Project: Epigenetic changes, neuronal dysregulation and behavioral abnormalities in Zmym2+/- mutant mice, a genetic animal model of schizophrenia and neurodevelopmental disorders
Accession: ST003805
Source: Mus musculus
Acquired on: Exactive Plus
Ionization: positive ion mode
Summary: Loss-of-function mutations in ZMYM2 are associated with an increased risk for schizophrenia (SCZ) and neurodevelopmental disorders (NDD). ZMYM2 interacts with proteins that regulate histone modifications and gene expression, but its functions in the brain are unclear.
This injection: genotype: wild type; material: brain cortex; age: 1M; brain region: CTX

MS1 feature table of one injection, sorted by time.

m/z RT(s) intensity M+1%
237.075 30 5.6e5 -
238.067 31 2.4e5 -
413.266 31 8.7e4 29
290.847 34 2.0e5 -
274.873 34 1.8e5 -
429.240 34 1.5e5 28
380.027 34 4.5e5 9
448.014 34 1.3e5 -
463.988 34 8.0e4 -
364.053 34 4.5e5 11
222.988 34 2.4e5 -
265.111 34 2.4e5 14
421.111 34 1.7e5 -
553.169 34 1.6e5 19
260.197 34 1.3e5 12
480.091 34 1.3e5 -
437.085 34 1.2e5 -
348.079 34 1.2e5 -
236.992 34 9.1e4 -
246.181 34 7.2e4 -
222.029 35 7.3e5 5
465.091 35 4.5e5 12
459.036 35 3.1e5 13
443.062 35 1.8e5 14
464.117 35 1.2e5 -
361.040 35 8.1e4 -
433.143 35 4.8e5 14
323.084 35 2.4e5 -
282.049 35 1.8e5 11
454.153 35 1.7e5 -
339.058 35 8.4e4 -
364.904 35 7.3e4 -
345.066 35 7.3e4 -
411.161 35 2.4e5 19
432.172 35 2.0e5 16
448.099 35 1.8e5 -
542.231 35 1.7e5 20
307.110 35 1.5e5 -
438.179 35 1.4e5 -
301.102 35 1.2e5 -
432.125 35 9.1e4 -
317.029 35 8.9e4 -
574.132 35 8.5e4 -
285.128 36 6.3e5 9
389.179 36 5.1e5 14
416.198 36 3.4e5 12
315.142 36 1.2e5 -
547.267 36 7.7e4 -
397.144 36 7.5e4 12
525.285 36 7.3e4 -
231.170 36 1.9e5 10
282.119 36 1.3e5 10
438.113 37 1.4e5 16
248.149 37 1.4e5 -
245.161 37 8.2e4 -
284.099 38 2.6e5 -
269.088 38 4.3e5 12
422.139 39 3.8e5 17
372.151 39 3.3e5 18
229.154 39 2.0e5 13
309.042 39 3.5e5 -
444.086 39 1.2e5 -
322.055 40 2.1e5 -
327.141 40 1.8e5 15
559.151 40 7.5e5 25
443.082 40 7.2e5 -
262.165 40 3.6e5 12
295.066 41 6.6e5 9
306.081 41 9.4e4 -
229.032 42 1.7e5 12
291.048 45 2.3e5 11
411.113 45 1.7e5 17
488.156 46 8.6e4 24
446.261 48 7.7e4 21
220.118 48 3.3e5 10
388.255 48 2.5e5 17
305.064 48 8.3e4 12
287.082 48 8.0e4 -
490.287 48 7.6e4 23
432.281 48 4.9e5 19
242.100 48 3.2e5 8
252.108 48 2.9e5 8
344.229 48 1.4e5 14
273.038 48 1.4e5 12
262.202 48 1.3e5 14
491.138 48 1.0e5 21
316.212 48 8.1e4 -
298.097 48 7.8e4 12
264.217 48 6.3e5 13
260.222 48 3.1e5 15
228.196 48 8.8e4 15
470.147 49 2.9e5 21
476.308 49 3.8e5 20
292.249 49 8.9e4 16
520.334 51 1.7e5 26
264.217 148 1.1e5 -
246.206 149 3.6e5 15
278.233 150 6.1e5 -
279.236 150 1.0e5 -
292.248 159 3.3e5 17
476.307 160 7.6e4 22
251.037 162 9.0e4 -
273.019 162 1.6e5 14
260.222 162 1.5e5 -
520.334 164 9.0e4 31
379.249 164 7.6e4 46
271.115 165 1.4e5 -
401.262 168 7.9e4 47
564.360 169 7.4e4 29
423.275 173 9.9e4 13
273.019 174 2.3e5 13
251.037 174 1.4e5 -
445.289 175 1.1e5 48
467.302 176 1.1e5 13
285.131 178 1.3e5 -
329.157 178 1.3e5 18
424.052 180 2.7e5 19
489.315 180 1.2e5 43
286.238 181 1.5e5 -
307.267 181 1.3e5 -
306.264 181 7.1e5 -
274.238 181 3.0e5 -
511.328 182 1.1e5 51
450.158 182 2.7e5 -
246.160 182 1.0e5 14
580.041 182 1.5e5 31
533.341 183 9.8e4 19
318.264 184 1.3e5 -
468.245 184 1.1e5 -
317.121 185 1.9e5 12
269.136 185 9.7e4 -
555.354 185 8.3e4 64
445.289 185 8.2e4 18
577.368 186 8.8e4 44
599.380 188 8.9e4 61
467.302 188 7.1e4 48
621.394 189 7.7e4 60
489.315 189 7.5e4 45
233.078 189 1.1e5 13
240.207 190 8.5e4 15
298.199 190 1.5e5 15
244.191 190 1.8e5 17
288.253 191 4.0e5 17
241.204 191 9.4e4 -
339.142 193 1.0e5 -
227.126 193 1.0e5 -
323.147 193 8.0e4 -
304.248 193 7.9e4 -
334.186 194 1.5e5 13
399.199 194 9.1e4 24
244.228 194 7.2e4 -
327.142 195 5.8e5 -
413.179 195 1.0e5 -
367.173 195 9.3e4 20
309.227 195 1.8e5 18
295.152 196 9.7e4 16
327.179 196 9.1e4 -
381.189 197 7.8e4 -
328.145 197 9.7e4 -
396.223 197 7.6e4 -
336.202 197 2.2e5 -
401.178 197 2.7e5 -
376.233 198 7.2e4 -
341.157 198 1.6e5 -
332.280 198 9.8e4 -
222.147 198 7.7e4 -
318.264 198 5.2e5 19
254.173 198 2.1e5 14
487.050 198 1.1e5 21
299.147 198 9.6e4 -
322.186 198 9.1e4 -
369.189 199 1.5e5 19
268.019 199 9.8e4 -
482.094 199 8.5e4 27
415.194 199 1.4e5 20
410.239 199 1.0e5 -
236.167 199 7.6e4 -
254.223 200 2.6e5 -
475.216 201 1.3e5 22
291.243 201 7.3e4 -
311.147 202 1.8e5 -
489.231 202 7.5e4 -
443.226 202 7.2e4 -
684.344 203 9.3e4 36
297.168 203 7.5e4 -
466.229 203 1.2e5 22
237.148 203 1.5e5 -
343.173 203 9.7e4 -
377.181 204 3.2e5 20
394.207 204 7.3e5 19
302.269 204 4.8e5 20
318.191 204 1.5e5 16
249.196 204 1.2e5 19
325.162 204 1.1e5 19
383.204 205 9.6e4 -
504.041 205 1.1e5 23
508.312 205 7.1e4 39
459.220 206 1.2e5 20
397.183 206 8.9e4 -
290.269 206 8.8e4 -
